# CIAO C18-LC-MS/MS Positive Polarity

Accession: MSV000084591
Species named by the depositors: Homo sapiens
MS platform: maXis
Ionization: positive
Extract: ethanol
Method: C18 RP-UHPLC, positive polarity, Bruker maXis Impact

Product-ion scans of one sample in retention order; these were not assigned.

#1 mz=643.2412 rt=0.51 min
291.091	4
463.171	3
602.024	4
643.242	100

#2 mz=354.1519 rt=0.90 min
109.052	6
130.030	12
135.936	5
147.058	100
148.059	10
149.049	6
169.019	6
181.085	7
195.099	11
197.075	11
224.089	11
336.144	11

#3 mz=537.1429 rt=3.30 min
187.006	10
205.016	67
206.021	9
223.028	100
224.031	9
241.038	86
249.108	10
259.049	6
267.121	10
295.111	8
309.134	6
371.081	35
372.084	9
389.091	14

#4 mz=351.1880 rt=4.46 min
123.080	4
124.076	17
136.075	31
137.077	3
164.070	100
165.074	6
182.080	19
183.061	2
183.080	2
223.094	3
226.053	9
349.166	3

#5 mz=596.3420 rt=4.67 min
343.166	43
344.173	100
345.175	34
346.179	5
468.249	16
469.255	16
470.263	11
471.266	2
593.332	26
594.336	15

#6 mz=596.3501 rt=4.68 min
285.161	2
343.166	42
344.173	100
345.177	40
346.180	6
468.249	15
469.255	15
470.264	21
471.268	5
593.332	23
594.336	15
596.351	5

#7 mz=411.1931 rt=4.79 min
107.048	8
138.091	5
214.122	6
242.116	6
244.121	18
245.129	59
246.131	12
258.135	8
259.145	5
286.131	13
287.139	100
288.127	22
304.143	5
305.150	22

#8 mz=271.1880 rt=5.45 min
101.058	10
107.085	7
109.103	15
113.058	7
119.086	14
121.101	8
123.079	15
137.096	9
147.117	7
153.127	8
157.019	7
175.114	7
179.105	10
271.187	100

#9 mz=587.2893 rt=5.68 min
123.041	26
123.080	12
137.058	17
179.105	14
181.081	14
197.076	24
209.078	20
267.120	12
299.139	100
300.142	24
311.144	11
329.158	12
558.012	17
587.289	82

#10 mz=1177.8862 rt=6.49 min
339.269	6
357.279	100
358.283	26
359.285	4
373.274	2
375.289	17
376.293	5
767.585	3
785.592	12
786.597	6

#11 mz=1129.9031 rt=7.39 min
149.132	3
163.147	3
169.122	2
195.138	3
209.153	3
245.227	2
249.185	3
263.201	3
323.273	4
341.284	13
342.287	3
359.295	100
360.298	26
361.302	4

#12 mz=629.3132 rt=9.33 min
123.040	100
137.056	54
181.082	51
195.098	49
197.078	58
209.079	63
255.118	58
309.132	39
311.146	35
313.166	36
323.147	37
325.161	54
329.156	70
341.157	38

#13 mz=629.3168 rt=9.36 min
123.041	86
123.080	42
137.057	58
181.084	87
197.078	51
209.079	64
237.109	39
253.104	37
255.121	55
311.148	36
313.161	39
325.161	36
329.158	100
341.156	46

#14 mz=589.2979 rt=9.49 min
123.041	19
123.080	6
137.056	9
181.085	7
195.099	8
197.079	9
209.079	11
255.122	12
301.155	100
302.159	15
311.147	6
329.156	24
558.014	11
587.463	9

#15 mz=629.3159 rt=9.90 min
123.041	70
123.080	43
137.058	54
181.083	75
195.099	50
197.078	46
209.078	54
255.120	63
313.163	49
323.145	40
325.163	35
329.158	100
341.156	35
627.498	37

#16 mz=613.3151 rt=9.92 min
123.041	100
123.081	57
137.057	75
181.084	72
183.062	35
193.083	47
197.079	64
209.079	60
251.124	41
309.167	38
311.147	43
313.163	50
329.155	69
341.158	50

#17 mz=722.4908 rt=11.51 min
123.080	7
439.206	19
440.207	7
495.266	100
496.269	33
551.328	98
552.331	44
607.390	98
608.394	45
609.399	11
663.453	66
664.455	34
665.461	9
685.437	19

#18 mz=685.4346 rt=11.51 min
123.042	8
123.080	9
137.097	6
179.104	7
181.085	8
183.063	6
195.097	6
197.077	7
255.120	8
323.150	7
329.157	10
369.191	6
385.186	6
685.436	100

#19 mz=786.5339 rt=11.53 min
123.080	5
124.086	100
125.089	7
439.206	5
495.267	35
496.268	11
551.329	39
552.334	14
607.391	39
608.393	16
609.396	6
663.454	30
664.458	14
665.458	6

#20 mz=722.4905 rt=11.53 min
439.204	15
495.267	88
496.270	30
497.273	5
551.328	100
552.332	35
553.337	7
607.391	79
608.394	36
609.398	7
663.453	56
664.457	26
685.435	18
686.444	5

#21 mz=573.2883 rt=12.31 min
123.041	54
137.057	31
181.083	56
183.062	32
195.098	29
197.078	52
209.078	33
253.108	25
255.121	52
269.137	22
313.163	31
323.145	20
329.158	100
571.473	19

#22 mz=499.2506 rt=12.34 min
123.041	100
123.079	34
137.058	30
181.084	72
193.081	31
195.099	42
209.079	37
223.095	31
235.127	33
237.110	59
251.126	31
253.105	34
255.120	66
499.252	47

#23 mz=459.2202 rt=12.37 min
123.041	93
137.057	49
165.053	31
181.082	73
183.063	47
195.099	31
197.077	57
209.078	21
237.145	22
255.121	100
267.119	31
269.134	54
329.158	22
457.321	21

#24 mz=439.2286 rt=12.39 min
123.041	100
124.085	29
177.088	35
181.084	50
193.083	39
207.098	27
209.080	50
235.131	32
237.109	45
251.125	45
267.123	33
307.152	28
437.212	34
439.229	42

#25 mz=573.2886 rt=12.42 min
123.041	82
137.057	52
181.083	62
183.063	27
195.100	29
197.078	51
209.079	34
211.094	29
237.111	23
255.118	53
269.136	24
295.151	25
313.161	24
329.157	100

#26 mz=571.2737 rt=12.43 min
123.041	97
137.058	48
181.084	48
193.083	27
195.098	34
197.078	61
209.077	57
237.109	39
251.125	33
255.119	61
267.119	32
311.147	36
313.163	44
329.158	100

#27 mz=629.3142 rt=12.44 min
123.041	65
137.056	45
181.083	53
195.099	36
197.077	42
209.080	52
223.093	30
255.121	46
311.147	35
313.164	36
323.145	32
325.160	35
329.157	100
341.159	30

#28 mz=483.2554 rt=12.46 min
123.041	100
137.057	40
177.089	46
181.083	61
183.063	34
193.083	40
197.078	33
209.079	53
223.095	38
237.110	60
255.120	35
295.153	35
481.244	37
483.259	41

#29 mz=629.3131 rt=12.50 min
123.041	44
137.056	31
181.084	47
195.099	30
197.078	39
209.079	26
237.109	25
255.120	42
267.119	22
311.148	26
313.164	34
325.161	27
329.158	100
341.159	23

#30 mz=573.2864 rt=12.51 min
123.040	94
137.056	71
181.084	77
193.083	36
195.098	56
197.079	74
209.078	58
237.110	48
251.124	35
255.119	76
267.120	36
313.161	52
329.157	100
571.301	35

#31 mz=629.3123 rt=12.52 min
123.041	48
137.057	32
181.084	33
183.062	16
195.099	20
197.077	27
209.077	34
237.112	23
255.119	44
313.161	30
323.145	21
325.162	24
329.157	100
341.157	24

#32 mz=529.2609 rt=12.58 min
123.041	90
137.058	62
181.083	79
193.086	40
195.102	30
197.078	57
209.078	100
235.130	28
255.120	49
267.123	38
271.113	31
325.161	34
329.158	31
529.262	35

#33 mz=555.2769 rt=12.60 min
123.042	100
137.057	50
181.083	61
193.084	42
195.100	60
197.079	52
209.078	60
235.128	42
237.108	60
255.120	58
267.119	38
295.115	40
313.163	33
553.296	41

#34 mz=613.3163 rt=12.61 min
123.041	74
137.057	57
181.084	75
195.098	45
197.079	40
209.078	65
237.110	48
251.125	39
253.105	36
255.118	46
309.165	37
311.148	43
313.161	64
329.156	100

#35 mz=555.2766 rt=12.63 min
123.042	92
163.072	39
181.083	100
183.061	39
195.099	46
197.078	40
209.079	68
237.110	63
251.126	43
255.120	74
295.115	48
295.152	43
329.158	44
555.275	47

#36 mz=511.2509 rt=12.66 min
123.041	100
137.056	40
163.073	37
181.084	33
193.084	40
195.097	37
197.077	31
209.079	63
223.093	37
237.109	44
255.118	39
267.120	57
325.161	30
511.247	34

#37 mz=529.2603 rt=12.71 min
123.041	100
137.058	46
179.068	27
181.082	50
183.064	34
193.084	35
195.100	57
197.078	51
209.080	95
223.093	31
255.121	49
267.120	42
271.115	27
283.113	41

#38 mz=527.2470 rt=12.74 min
123.041	100
137.057	50
181.084	82
193.083	30
195.099	59
197.077	50
209.079	79
223.093	37
237.110	49
265.106	31
267.120	62
283.117	31
325.161	34
525.265	31

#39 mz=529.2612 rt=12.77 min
123.042	100
137.058	54
179.067	39
181.083	53
197.078	61
209.078	41
211.094	30
223.094	33
255.119	65
267.119	35
281.135	33
283.113	34
329.159	33
529.267	32

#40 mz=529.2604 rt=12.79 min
123.040	100
137.056	50
139.073	31
181.083	67
193.084	37
197.076	49
209.078	82
223.093	51
237.110	34
255.119	61
267.118	43
283.114	52
329.156	43
529.264	45

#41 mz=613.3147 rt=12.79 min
123.041	100
137.058	43
181.082	50
193.082	39
195.098	46
197.079	46
209.079	52
237.110	48
255.121	58
309.132	33
311.148	49
313.162	46
329.158	99
341.157	48

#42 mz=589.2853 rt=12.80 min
123.041	46
137.057	30
181.083	24
193.083	14
195.100	22
197.079	31
209.078	22
211.094	19
253.142	15
255.121	29
313.164	17
329.157	50
587.469	21
587.547	100

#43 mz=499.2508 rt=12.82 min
123.041	100
177.087	27
179.068	26
179.105	29
181.084	69
183.062	34
195.098	54
197.080	34
209.078	35
237.108	50
253.102	30
255.120	62
497.238	26
497.267	32

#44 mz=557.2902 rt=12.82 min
123.041	100
137.058	58
181.083	74
195.100	50
197.079	40
209.079	56
237.109	43
253.104	32
255.119	77
283.114	32
295.150	32
313.163	44
329.158	40
557.291	38

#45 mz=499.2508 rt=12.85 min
123.041	100
137.056	40
177.088	31
181.083	78
183.062	34
195.099	38
197.079	40
209.077	49
223.094	42
237.108	35
253.105	30
255.120	73
295.150	35
497.238	32

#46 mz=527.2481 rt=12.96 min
123.041	100
137.058	58
181.083	84
183.063	34
193.083	32
195.098	31
197.078	34
209.079	74
223.094	38
237.110	38
251.125	35
255.120	37
267.121	40
281.135	32

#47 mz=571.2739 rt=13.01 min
123.042	100
137.057	49
181.083	67
195.099	68
197.078	72
209.079	50
237.109	58
253.107	44
253.141	35
255.121	62
267.119	42
295.151	46
313.162	47
329.157	93

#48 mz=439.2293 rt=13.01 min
123.041	100
163.072	36
177.089	29
181.084	51
193.084	48
195.099	40
209.078	73
223.093	43
237.111	61
251.125	32
255.119	33
437.211	39
437.246	30
439.230	60

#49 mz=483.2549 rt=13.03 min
123.042	100
137.058	45
177.089	45
181.083	73
193.086	45
195.098	68
197.076	43
209.079	56
223.094	58
235.130	50
237.109	66
251.125	36
295.151	54
483.254	48

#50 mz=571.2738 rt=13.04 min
123.041	100
181.084	59
183.064	34
193.083	38
197.077	54
209.080	47
223.093	34
237.109	53
255.120	45
267.121	35
311.148	45
313.164	37
329.159	84
569.294	38

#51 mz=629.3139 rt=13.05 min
123.041	55
137.057	38
181.084	45
183.062	34
195.100	36
197.078	46
209.079	32
237.111	28
255.119	60
313.160	33
323.147	32
325.160	34
329.158	100
341.156	29

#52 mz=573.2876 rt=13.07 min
123.041	75
137.057	60
181.084	75
195.098	47
197.078	74
209.078	45
253.141	40
255.120	65
267.121	31
269.136	32
295.151	29
313.161	52
329.157	100
571.300	38

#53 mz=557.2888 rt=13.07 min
123.041	95
137.056	60
181.083	100
193.083	43
195.098	67
197.079	62
223.095	61
237.110	45
253.104	42
253.140	42
255.122	61
313.162	50
555.276	45
557.296	42

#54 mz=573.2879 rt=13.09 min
123.041	86
137.057	54
181.084	81
183.063	41
195.099	49
197.078	58
209.079	40
211.093	36
223.095	37
237.111	62
255.120	69
313.161	46
329.157	100
571.305	37

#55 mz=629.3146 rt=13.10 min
123.041	87
137.057	48
181.084	89
195.098	36
197.077	70
209.080	68
255.121	67
267.121	41
313.162	59
323.147	37
325.162	44
329.157	100
341.157	46
629.317	41

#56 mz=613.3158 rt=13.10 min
123.041	76
137.057	59
181.082	79
195.100	49
197.078	55
209.079	58
237.109	69
255.119	67
295.152	45
313.162	59
325.161	43
329.157	100
341.157	55
613.317	41
